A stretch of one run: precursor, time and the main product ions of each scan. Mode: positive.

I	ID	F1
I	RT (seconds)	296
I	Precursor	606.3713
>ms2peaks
601.3316=160
600.8347=375
600.3320=999
597.8532=157
589.3447=136
586.3024=134
547.2695=134
525.2889=205
481.2718=221
437.2332=276
394.2131=185
393.2114=293
365.1549=123
349.1834=269
305.1586=258
277.0985=266
261.1345=130
243.1286=157
233.0686=366
221.1405=118
217.1015=129
207.0525=161
189.0444=166
177.1116=256
137.0596=109
133.0874=781
89.0607=767
87.0457=169
$$$$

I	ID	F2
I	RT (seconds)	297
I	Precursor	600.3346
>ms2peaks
600.3354=443
567.3536=100
522.7632=103
492.2889=109
481.2754=100
469.2217=109
463.2465=148
437.2375=363
415.2364=125
393.2123=521
375.2031=119
349.1861=312
331.1730=101
305.1597=166
261.1324=215
243.1198=133
239.1458=109
239.1218=131
221.1400=115
199.0984=133
177.1167=500
151.0975=117
133.0862=784
113.0641=133
111.0473=109
89.0609=999
87.0457=363
83.0481=121
$$$$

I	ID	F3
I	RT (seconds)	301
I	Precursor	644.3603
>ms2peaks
644.3626=292
641.8848=206
641.3224=121
633.8758=94
633.3687=150
601.3335=80
525.2870=94
481.2685=131
437.2329=114
394.2097=68
393.2129=205
375.2139=79
349.1826=242
331.1692=68
305.1558=103
287.1494=106
261.1322=174
243.1245=147
239.1509=89
217.1063=98
177.1154=351
134.0875=76
133.0878=734
131.0717=68
99.0459=114
90.0642=93
89.0610=999
87.0451=194
$$$$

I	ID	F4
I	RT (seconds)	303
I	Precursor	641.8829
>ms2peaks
633.3631=88
593.3242=85
569.3184=74
525.2915=141
481.2652=277
437.2354=232
415.2498=84
393.2102=270
375.2016=81
371.2271=124
349.1859=237
331.1700=115
327.2018=71
305.1576=335
283.1807=69
261.1355=101
243.1212=122
239.1478=104
221.1380=88
219.1273=93
217.1063=86
177.1133=212
133.0877=731
125.0616=67
111.0450=152
95.0480=104
90.0634=93
89.0611=999
$$$$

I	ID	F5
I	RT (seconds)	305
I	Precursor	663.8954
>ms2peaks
663.8916=84
655.8847=106
655.3849=210
613.3432=122
569.3218=133
525.2866=131
481.2596=266
459.2758=81
437.2347=288
393.2079=194
375.2108=68
349.1817=264
331.1714=78
327.1974=88
305.1582=198
287.1558=114
283.1752=131
261.1343=88
243.1199=95
239.1478=92
225.1138=82
221.1425=109
177.1120=451
155.0690=86
133.0871=999
95.0502=61
89.0612=996
87.0456=233
$$$$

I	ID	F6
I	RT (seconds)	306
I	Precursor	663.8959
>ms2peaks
656.3705=124
655.3796=160
569.3195=172
525.2882=177
481.2586=229
464.2705=124
437.2389=312
435.2177=156
415.2033=111
393.2086=329
349.1857=187
331.1776=146
327.2021=143
305.1602=117
287.1528=160
283.1775=111
261.1326=164
243.1219=120
217.1026=107
195.1333=111
189.0394=146
177.1107=485
175.0980=130
151.1000=146
133.0876=752
125.0624=116
89.0615=999
87.0449=106
$$$$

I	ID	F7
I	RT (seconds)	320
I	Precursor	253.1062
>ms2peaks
242.8753=169
239.0853=217
238.0827=154
237.1626=150
225.0513=198
214.9490=290
213.0054=188
208.9883=164
207.0548=159
198.9084=135
193.0343=154
191.1035=198
181.1624=169
181.0421=193
179.0701=483
168.0134=164
163.0819=135
155.0269=154
153.0062=179
138.0600=179
137.0581=854
135.0730=150
135.0473=212
124.0491=251
123.9563=236
123.0428=999
121.0693=372
109.1026=140
$$$$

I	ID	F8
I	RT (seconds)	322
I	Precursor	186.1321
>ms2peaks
186.1299=72
181.9534=66
181.1246=169
164.1207=115
164.0647=70
163.1160=999
147.1039=36
145.9308=117
145.1033=201
140.9159=37
127.0949=136
126.0548=33
125.9852=37
125.0780=33
116.9725=32
115.0588=39
114.9662=31
107.0476=31
103.0562=31
97.9942=31
89.0454=84
83.0867=37
75.0279=42
$$$$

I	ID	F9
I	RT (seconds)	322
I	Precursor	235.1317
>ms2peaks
235.1326=999
231.9410=60
231.0910=86
212.0107=68
206.9753=76
205.0395=55
199.9632=66
195.0239=88
193.9745=96
187.0300=94
183.0102=47
177.0323=47
167.0171=43
163.9780=43
159.0193=74
153.0021=72
150.9263=74
135.0099=59
131.0031=70
129.0521=57
128.9975=105
124.0929=57
121.9598=43
115.0343=55
114.9530=59
99.9889=57
97.0653=68
83.0893=74
$$$$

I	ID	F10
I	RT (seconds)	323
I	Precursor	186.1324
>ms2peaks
186.1330=71
182.1304=48
181.1267=123
170.9948=32
163.1171=999
149.0649=39
146.1084=42
146.0406=30
145.1057=295
131.9803=32
128.9533=34
127.0936=178
119.0596=31
105.9366=43
99.0650=105
75.0286=110
$$$$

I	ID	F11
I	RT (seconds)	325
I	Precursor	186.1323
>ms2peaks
186.1308=199
184.0277=33
182.1224=31
181.1270=148
181.1035=36
165.0685=35
164.1237=42
163.1173=999
162.9925=30
161.0971=35
159.9726=34
159.0082=32
153.0480=49
145.1059=259
136.9282=31
134.0043=32
128.9557=33
127.0948=286
121.0703=31
118.9421=84
108.0548=35
107.0540=36
99.0639=111
95.0131=30
77.0078=83
75.0279=135
$$$$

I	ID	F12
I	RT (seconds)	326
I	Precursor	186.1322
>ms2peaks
186.1352=138
181.9499=37
181.1264=304
170.9765=30
169.0877=34
164.9887=56
164.1194=53
163.1161=999
162.0563=33
158.9311=35
156.9486=37
153.0944=38
146.9612=63
146.1069=67
145.1046=300
144.9238=43
143.9995=40
130.9704=33
128.0997=65
127.0951=118
122.9182=34
107.0517=48
99.0660=61
98.9889=33
93.0383=45
77.0050=36
75.0272=163
$$$$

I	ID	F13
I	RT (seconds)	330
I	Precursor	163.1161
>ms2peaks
163.1134=312
156.1955=146
155.9992=97
149.9732=160
149.0663=978
148.1785=111
145.0986=201
143.0891=319
141.0320=250
140.1703=118
137.0587=999
134.9773=257
131.9596=153
128.0585=514
127.0979=250
124.0847=298
121.9597=111
120.9728=201
119.0854=257
117.0072=208
116.9705=222
108.0356=236
98.8686=208
93.0182=298
84.9614=250
75.0261=562
$$$$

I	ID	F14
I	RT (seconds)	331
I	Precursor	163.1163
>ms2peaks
163.1127=165
160.0578=423
149.0650=999
143.9213=165
143.0425=188
140.9931=194
140.0634=688
137.0549=212
136.0452=259
131.0545=217
128.0522=840
127.0918=323
121.0144=165
119.0475=482
119.0269=229
118.9748=153
118.0725=188
117.0753=259
116.9696=364
112.9947=212
111.0821=200
110.0445=206
100.0149=341
97.0681=153
92.0306=194
89.0581=176
89.0467=176
88.0180=223
$$$$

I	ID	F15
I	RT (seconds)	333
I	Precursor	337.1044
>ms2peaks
337.1045=999
335.1648=108
324.9131=59
313.2038=149
309.0171=90
301.1084=65
283.0944=59
277.1416=87
270.0746=104
258.1305=65
255.0957=85
254.8506=96
240.9548=65
238.0529=65
233.1505=73
233.0348=67
217.1605=55
203.0286=92
202.9532=112
195.0228=110
182.0547=55
179.1051=90
177.0080=55
168.0411=67
150.0170=55
115.0771=90
115.0036=55
105.0341=98
$$$$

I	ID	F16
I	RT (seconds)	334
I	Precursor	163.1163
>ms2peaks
163.1126=440
160.0774=296
158.9136=138
157.9951=210
157.0629=217
156.9996=164
152.0824=138
151.0696=697
149.0686=999
145.1072=131
143.0160=177
139.9840=296
139.0235=158
138.0507=250
137.0584=460
131.0453=289
128.0507=263
126.0315=427
125.0474=447
120.0131=276
116.9723=270
110.0393=480
107.0747=197
101.0372=335
95.0124=85
89.0639=237
89.0086=263
$$$$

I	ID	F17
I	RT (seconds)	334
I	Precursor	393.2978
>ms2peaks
393.3011=999
379.3141=71
369.2268=79
355.8548=127
349.0042=109
341.8838=58
334.8588=81
329.1372=74
322.9254=58
320.2102=99
310.8391=76
287.9769=69
281.1684=61
267.0613=76
262.0048=132
258.0846=145
254.0889=94
242.9428=135
240.1307=84
221.1137=94
198.9844=84
194.9880=107
194.0413=132
189.1027=71
177.0123=76
167.0254=112
159.0893=97
139.0099=69
$$$$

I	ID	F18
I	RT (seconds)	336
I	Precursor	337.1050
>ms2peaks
337.1065=999
335.2224=92
334.9145=95
327.1384=99
319.1230=99
304.1199=126
304.0425=143
289.9261=147
269.9018=116
268.9644=112
263.1042=112
250.9642=119
247.0586=116
240.9097=112
238.9366=102
195.0187=126
193.0048=133
167.0238=123
164.9828=123
149.0180=232
144.9791=89
139.0120=126
131.0003=211
128.0661=102
127.0573=109
119.0362=106
109.0693=116
106.9643=123
$$$$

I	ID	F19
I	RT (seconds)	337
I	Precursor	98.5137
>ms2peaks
96.0115=459
88.0258=125
87.0047=999
86.0078=138
78.0014=81
$$$$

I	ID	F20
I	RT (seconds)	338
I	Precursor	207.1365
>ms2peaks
207.1376=999
203.0029=185
201.9947=97
194.9052=55
188.0310=130
185.0531=60
184.9906=263
184.9551=76
182.9973=50
181.1239=68
170.1104=94
167.0228=151
166.9822=300
166.9527=47
164.9958=99
164.9618=60
161.0316=104
154.0059=81
151.0456=29
149.0136=175
147.0802=83
143.9959=196
140.0992=65
139.0150=86
131.0030=73
125.9873=177
123.0737=94
91.0560=125
$$$$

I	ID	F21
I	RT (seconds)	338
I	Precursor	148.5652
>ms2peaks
133.0112=94
130.0740=71
124.9670=153
123.9681=268
112.9928=64
106.0069=76
105.9654=999
98.0085=89
$$$$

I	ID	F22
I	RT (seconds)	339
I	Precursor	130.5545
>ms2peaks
122.0223=189
121.9643=259
118.9286=76
115.9620=79
114.0640=104
113.9638=222
109.0372=140
103.9614=131
99.0131=195
97.0103=280
96.0102=235
88.0146=88
87.0058=999
86.0964=97
86.0060=168
85.1042=149
78.9993=110
77.0025=140
76.9275=91
$$$$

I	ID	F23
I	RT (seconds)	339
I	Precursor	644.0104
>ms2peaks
644.0065=999
633.8309=140
628.8288=110
598.8368=115
587.9300=104
574.9462=110
532.8826=121
470.9980=126
459.2919=118
448.7372=118
422.8623=110
413.0293=148
354.1861=129
306.9273=126
281.9722=104
265.1732=121
231.9921=132
223.1599=107
180.1342=107
178.1191=165
177.1131=241
175.1024=154
155.1156=145
152.1100=145
143.0703=104
133.0851=283
124.0835=123
89.0628=296
$$$$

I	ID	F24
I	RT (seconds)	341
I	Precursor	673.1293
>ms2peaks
670.0967=227
646.6899=160
644.4219=290
632.0217=164
570.8419=231
547.3510=201
526.6145=218
497.8756=160
446.0398=172
421.2415=176
415.2483=260
380.9611=172
371.2385=160
287.1458=168
279.0704=168
261.1137=210
233.0719=210
221.1278=353
204.0107=164
189.0482=252
183.8801=260
177.1108=462
173.0155=168
133.0877=999
131.0754=176
113.9885=214
111.0452=264
89.0601=865
$$$$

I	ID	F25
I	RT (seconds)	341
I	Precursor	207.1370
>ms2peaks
207.1366=999
203.0026=32
196.0970=31
191.0652=24
189.1300=14
187.0292=29
184.9896=111
184.9145=16
183.0184=19
167.9636=27
167.0249=29
166.9666=26
166.9383=21
164.9834=22
162.0100=30
151.0741=26
149.0126=35
148.9439=24
147.0498=22
143.9992=22
134.0825=16
131.0020=85
128.0031=17
125.9901=87
108.0308=29
98.9774=25
84.9640=20
83.0839=24
$$$$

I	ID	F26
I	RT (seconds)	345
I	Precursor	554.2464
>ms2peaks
554.2473=999
551.2897=16
539.2724=13
538.2383=32
537.2424=31
536.2294=104
526.5085=13
520.2153=23
519.2297=32
518.2213=125
515.1531=12
503.1598=14
502.2704=12
502.2163=25
501.2218=33
500.2165=179
484.2523=17
446.1613=17
417.2314=12
371.1746=13
370.1929=13
340.0918=13
264.0170=13
258.9174=13
205.9812=29
127.9556=13
123.9580=18
91.0619=11
$$$$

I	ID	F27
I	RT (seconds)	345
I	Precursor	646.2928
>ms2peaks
644.0136=48
637.6779=40
573.2583=61
556.2449=94
555.5342=34
555.2454=371
554.2466=999
554.1774=47
551.0430=32
537.2489=61
536.2366=148
519.2289=36
519.0859=32
518.2258=52
501.2266=40
500.2126=159
430.0710=30
305.0807=34
286.9208=31
283.1794=35
133.0841=39
$$$$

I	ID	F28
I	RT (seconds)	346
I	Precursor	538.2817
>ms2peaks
538.2871=999
521.2841=245
520.2703=412
507.5031=478
503.2613=206
502.2720=202
498.4817=237
483.2879=167
480.2893=257
443.1068=144
424.9911=152
415.2736=140
413.2725=210
395.2614=229
389.1726=198
379.1355=202
356.9619=144
345.2040=140
330.9261=194
282.9057=167
263.9026=190
259.0127=155
227.9357=155
219.0940=159
191.8846=163
148.0050=723
128.9870=140
77.0449=152
$$$$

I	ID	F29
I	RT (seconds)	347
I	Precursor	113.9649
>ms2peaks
113.9646=999
108.9528=62
103.0103=111
101.0086=108
100.9327=93
100.0081=219
94.0179=124
92.0023=330
91.0033=227
90.9647=44
82.9954=90
81.9977=221
$$$$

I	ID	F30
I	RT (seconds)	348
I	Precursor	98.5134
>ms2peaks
96.1041=76
96.0103=999
87.0049=168
82.0661=194
79.0186=168
79.0012=194
75.0260=209
$$$$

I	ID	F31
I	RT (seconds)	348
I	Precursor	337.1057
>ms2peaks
337.1092=999
335.3063=78
333.1545=94
315.0700=125
313.1841=103
306.0127=125
304.2398=100
303.1068=131
298.8444=159
286.9557=122
278.8849=109
275.1965=156
272.9591=106
268.0206=81
265.9829=115
256.8893=125
245.1589=125
237.1175=103
223.1091=131
218.8344=91
213.1846=128
184.9196=106
173.1311=119
164.1663=106
155.0044=122
142.9709=162
123.0774=100
86.0977=106
$$$$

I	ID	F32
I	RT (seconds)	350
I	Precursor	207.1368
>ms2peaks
207.1359=999
200.9844=83
195.9622=64
194.1293=142
190.0858=72
185.0625=78
171.0354=92
167.0460=139
167.0202=61
167.0032=89
165.0079=86
163.0965=83
162.0108=97
155.0621=86
153.9536=106
150.0113=114
149.0129=45
143.9974=120
139.0137=95
131.0028=314
130.0684=100
125.9853=167
84.9622=276
$$$$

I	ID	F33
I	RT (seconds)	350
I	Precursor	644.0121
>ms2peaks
644.0059=999
592.9693=171
572.7640=190
571.0080=222
556.2614=180
552.2899=166
550.9911=176
548.0568=176
543.4008=171
532.3651=185
515.3478=180
510.9872=185
510.4420=162
497.5044=180
480.0818=166
477.9839=180
464.1006=240
455.9117=176
448.4712=176
418.2501=199
400.8914=199
388.9547=185
371.1087=162
276.0920=199
271.0476=176
242.9422=166
133.0847=333
87.0447=180
$$$$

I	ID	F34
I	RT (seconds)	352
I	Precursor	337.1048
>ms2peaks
337.1049=999
328.7047=161
316.1152=214
315.9340=147
282.9744=126
277.1141=147
253.9834=126
252.9627=116
248.9375=151
244.9921=133
243.1354=140
220.8897=123
219.0181=168
217.1229=154
211.0164=112
197.0162=130
195.0109=119
191.1149=112
182.0067=252
181.1619=154
177.9928=151
163.0044=116
156.0212=168
149.0138=137
141.0964=126
129.0287=123
128.9839=123
84.9594=130
$$$$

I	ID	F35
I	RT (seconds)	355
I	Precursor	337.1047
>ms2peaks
337.1080=999
323.1444=53
314.8503=70
304.9692=68
283.9293=72
277.1525=59
276.1277=129
276.0393=70
274.0166=90
268.0182=50
265.0012=123
261.1063=72
253.9368=85
252.1064=83
227.8649=64
215.0339=83
212.0198=88
201.0140=57
188.9905=50
183.9948=55
182.9990=99
168.9597=85
166.8605=53
153.0212=88
151.9848=59
139.0071=96
131.0008=77
112.9909=79
$$$$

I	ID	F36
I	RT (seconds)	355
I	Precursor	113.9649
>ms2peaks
113.9641=999
112.0291=122
111.0357=41
103.0112=152
102.9888=159
101.0072=149
100.9460=122
100.0097=322
92.9999=135
91.9983=166
91.0009=437
90.9497=440
86.9957=166
$$$$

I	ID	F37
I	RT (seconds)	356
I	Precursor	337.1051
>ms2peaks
337.1030=999
321.0044=125
317.1064=115
305.6747=233
304.0379=191
294.9709=125
273.0499=191
271.0317=131
258.0504=122
237.0212=118
232.9813=108
221.1089=105
215.0274=115
209.1194=151
193.9644=105
170.0093=108
164.9894=233
164.0247=135
157.0494=138
149.0624=105
149.0093=187
139.9226=122
138.9385=105
134.9662=105
132.8868=122
126.0274=108
121.0676=131
83.0474=118
$$$$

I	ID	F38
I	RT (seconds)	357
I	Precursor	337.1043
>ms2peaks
337.1061=999
335.3182=94
335.2091=91
335.1784=103
331.2072=126
319.1976=88
311.1208=115
301.0264=118
300.6737=112
296.8953=144
296.0528=120
290.0703=112
286.0307=91
275.0770=91
255.0356=100
242.9890=94
237.1166=165
223.0953=167
221.0692=91
186.8800=129
185.0023=94
170.9968=91
166.9809=120
160.9923=85
149.0181=103
138.9014=118
119.0870=120
98.9767=88
$$$$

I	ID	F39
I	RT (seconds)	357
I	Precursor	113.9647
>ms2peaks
113.9646=448
108.9614=65
104.0093=120
101.0246=123
100.9438=149
100.0077=123
99.1227=51
97.9903=94
97.1030=70
92.0020=241
91.0024=999
90.9491=289
89.0051=99
82.9953=91
75.9423=46
$$$$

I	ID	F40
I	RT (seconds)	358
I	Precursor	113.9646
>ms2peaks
113.9641=999
108.0196=225
104.0102=236
102.0120=242
100.0084=845
99.0076=266
92.0387=148
92.0017=272
91.0038=857
90.9487=526
87.9919=426
83.0461=89
82.9914=296
81.9964=674
$$$$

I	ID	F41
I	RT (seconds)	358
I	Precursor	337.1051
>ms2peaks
337.1068=999
328.0974=164
312.9899=244
309.2080=178
300.9781=129
298.1183=111
281.9915=115
279.0677=138
274.8921=151
263.0237=142
258.9752=204
255.0431=164
246.9266=164
227.0595=146
200.8947=160
196.9419=182
195.0224=235
184.9423=160
176.8416=111
173.0446=146
166.9795=226
155.0678=164
139.0424=213
131.0041=155
113.0981=195
113.0698=169
97.1041=146
86.1012=182
$$$$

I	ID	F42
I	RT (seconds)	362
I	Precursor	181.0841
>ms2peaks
181.0843=999
176.9841=126
167.0300=126
163.0818=142
162.9747=103
162.0981=134
161.1060=186
159.9822=107
158.0275=182
157.9494=126
157.9345=182
157.0198=111
153.0004=103
147.0674=107
141.9604=375
139.9274=569
131.9732=103
131.0020=158
123.0822=490
122.0855=182
113.9659=99
112.9572=142
108.9160=126
101.0086=130
98.9001=122
97.9695=130
95.9747=107
85.0279=170
$$$$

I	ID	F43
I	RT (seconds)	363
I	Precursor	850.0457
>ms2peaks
850.0538=141
810.0516=43
809.0015=133
807.9988=999
783.0053=42
779.0777=39
740.8740=36
697.2078=35
675.9927=50
646.8992=39
646.4067=35
599.3011=35
578.0972=35
487.3391=47
482.2903=41
353.9283=36
339.9322=60
329.9385=35
282.9615=42
273.9689=34
262.8162=32
248.9102=34
245.9383=41
226.9150=39
225.9301=32
201.1270=70
173.9946=51
170.9275=33
$$$$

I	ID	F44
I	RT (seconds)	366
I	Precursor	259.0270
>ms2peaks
259.0245=199
253.9120=155
252.9584=165
233.9721=101
229.0729=95
224.9918=108
223.0524=999
220.0483=84
219.1310=142
219.0003=111
217.9857=81
211.0722=152
203.0002=216
193.0217=88
184.9895=604
173.9939=84
170.0243=115
167.0215=250
166.9811=88
165.0108=145
149.0110=257
146.8687=67
136.9322=105
131.0024=641
125.0966=142
103.0437=105
99.9914=125
89.0616=108
$$$$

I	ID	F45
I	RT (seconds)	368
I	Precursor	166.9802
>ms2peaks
162.0062=105
159.0445=46
153.0064=63
150.0189=48
149.1364=63
149.0116=178
147.0001=64
145.0536=57
145.0057=51
143.9984=324
143.9447=97
138.9733=55
138.0964=68
131.0068=94
130.8872=46
128.0010=58
126.0080=58
125.9875=474
118.9447=46
112.9908=36
107.0510=63
102.9716=128
89.0614=70
84.9608=999
$$$$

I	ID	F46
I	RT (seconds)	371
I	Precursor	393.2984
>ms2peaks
393.2976=999
378.6529=107
361.9824=107
361.0048=107
348.0358=93
339.1830=104
334.8538=104
332.8577=101
328.9368=171
322.9656=104
314.8824=104
295.8542=104
291.1509=90
289.9740=116
282.9515=127
280.8944=90
278.9522=110
269.0895=87
252.9369=87
246.9694=90
227.0587=159
206.0858=98
197.0082=133
185.9489=156
159.0430=84
135.1192=133
133.1017=87
132.0791=127
$$$$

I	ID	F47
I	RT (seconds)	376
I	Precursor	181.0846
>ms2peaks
181.0821=999
177.9810=317
171.0222=205
164.9791=107
163.0600=187
162.9386=125
159.9722=473
159.0251=227
157.9384=223
141.9602=874
141.9254=156
141.0064=170
140.9546=147
139.9235=526
139.0195=178
131.0053=201
130.9442=174
128.9862=259
128.9394=161
123.0836=339
123.0362=277
122.0322=147
117.9480=156
111.0822=120
110.9165=120
97.1042=134
95.9729=268
93.0698=174
$$$$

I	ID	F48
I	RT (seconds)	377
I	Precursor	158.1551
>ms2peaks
158.1547=999
153.9553=58
151.0056=61
135.9464=58
133.9905=54
133.9704=56
128.9488=101
125.0002=71
118.0329=115
115.9783=59
115.9595=61
106.9911=59
102.0074=59
97.9923=54
97.0627=68
85.9484=54
79.0556=40
$$$$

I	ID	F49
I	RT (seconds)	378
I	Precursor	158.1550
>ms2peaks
158.1549=999
151.9775=43
148.9961=39
141.0929=19
135.9726=39
135.0509=54
128.9508=47
116.9938=36
116.0889=22
115.9569=48
111.1185=58
102.0904=209
97.9692=62
81.0708=40
$$$$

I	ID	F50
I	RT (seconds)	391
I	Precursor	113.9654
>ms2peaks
113.9657=999
103.0130=162
101.0085=148
100.9404=138
100.0071=455
92.0011=479
91.0251=121
91.0016=813
84.0653=124
$$$$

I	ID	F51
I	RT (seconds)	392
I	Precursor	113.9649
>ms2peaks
113.9649=507
110.0000=125
108.9631=79
108.0116=122
103.9401=37
102.0079=119
101.0030=348
100.0076=260
92.0004=137
91.0023=999
90.9503=156
86.9950=113
83.9939=95
82.9931=150
81.9964=92
77.0490=92
$$$$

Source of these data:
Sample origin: Mus musculus
Instrument: maXis 4G
Study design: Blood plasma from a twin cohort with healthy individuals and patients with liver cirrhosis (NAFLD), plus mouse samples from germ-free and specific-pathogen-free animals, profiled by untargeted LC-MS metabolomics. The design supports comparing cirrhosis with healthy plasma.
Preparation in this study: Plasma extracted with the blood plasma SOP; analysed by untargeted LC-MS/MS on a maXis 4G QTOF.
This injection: group: germ-free mouse
Title: Nobel twin study blood plasma
Repository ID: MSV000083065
